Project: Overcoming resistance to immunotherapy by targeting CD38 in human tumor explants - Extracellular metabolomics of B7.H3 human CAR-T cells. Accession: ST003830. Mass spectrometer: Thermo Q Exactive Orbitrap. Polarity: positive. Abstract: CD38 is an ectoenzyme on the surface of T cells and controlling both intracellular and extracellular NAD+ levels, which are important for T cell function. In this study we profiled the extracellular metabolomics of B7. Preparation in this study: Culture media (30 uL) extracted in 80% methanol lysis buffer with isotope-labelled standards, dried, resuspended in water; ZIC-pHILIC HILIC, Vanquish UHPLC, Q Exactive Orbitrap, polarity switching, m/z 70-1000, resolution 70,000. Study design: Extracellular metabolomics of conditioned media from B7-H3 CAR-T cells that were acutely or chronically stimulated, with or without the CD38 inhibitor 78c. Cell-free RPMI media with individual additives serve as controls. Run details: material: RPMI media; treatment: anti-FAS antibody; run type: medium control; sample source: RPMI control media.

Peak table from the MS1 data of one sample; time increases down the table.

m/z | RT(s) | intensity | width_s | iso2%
295.066 | 317 | 2.2e6 | 15 | -
410.181 | 317 | 1.8e6 | 16 | -
119.035 | 317 | 7.2e5 | 22 | -
156.071 | 317 | 5.6e5 | 15 | -
308.117 | 317 | 5.1e5 | 30 | -
375.122 | 317 | 3.4e5 | 16 | -
279.051 | 317 | 3.3e5 | 14 | -
186.113 | 317 | 2.6e5 | 25 | -
208.064 | 317 | 2.6e5 | 16 | -
220.108 | 318 | 3.2e5 | 16 | -
115.123 | 318 | 3.2e5 | 52 | -
175.002 | 319 | 2.5e6 | 20 | -
137.050 | 319 | 1.3e6 | 16 | 46
137.089 | 319 | 4.1e5 | 15 | -
138.052 | 319 | 3.2e5 | 10 | -
273.125 | 319 | 2.9e5 | 6 | -
424.216 | 320 | 2.4e6 | 9 | -
137.040 | 320 | 1.6e6 | 16 | -
142.050 | 320 | 1.4e6 | 16 | -
148.097 | 320 | 1.1e6 | 18 | -
423.219 | 320 | 1.1e6 | 9 | -
324.182 | 320 | 1.0e6 | 9 | -
266.104 | 320 | 9.6e5 | 9 | -
428.156 | 320 | 8.6e5 | 8 | -
104.107 | 320 | 4.8e5 | 15 | -
427.160 | 320 | 4.4e5 | 9 | -
323.186 | 320 | 3.5e5 | 6 | -
113.071 | 320 | 2.9e5 | 31 | -
366.137 | 321 | 4.5e5 | 6 | -
370.078 | 321 | 4.4e5 | 5 | -
514.313 | 321 | 3.0e5 | 14 | -
265.108 | 321 | 2.8e5 | 7 | -
124.040 | 322 | 4.9e5 | 20 | -
155.082 | 322 | 4.0e5 | 23 | -
146.060 | 324 | 4.8e5 | 14 | -
275.158 | 324 | 4.2e5 | 9 | -
380.172 | 324 | 3.3e5 | 8 | -
363.229 | 324 | 2.8e5 | 9 | -
310.114 | 325 | 6.0e5 | 20 | -
317.140 | 325 | 5.5e5 | 36 | -
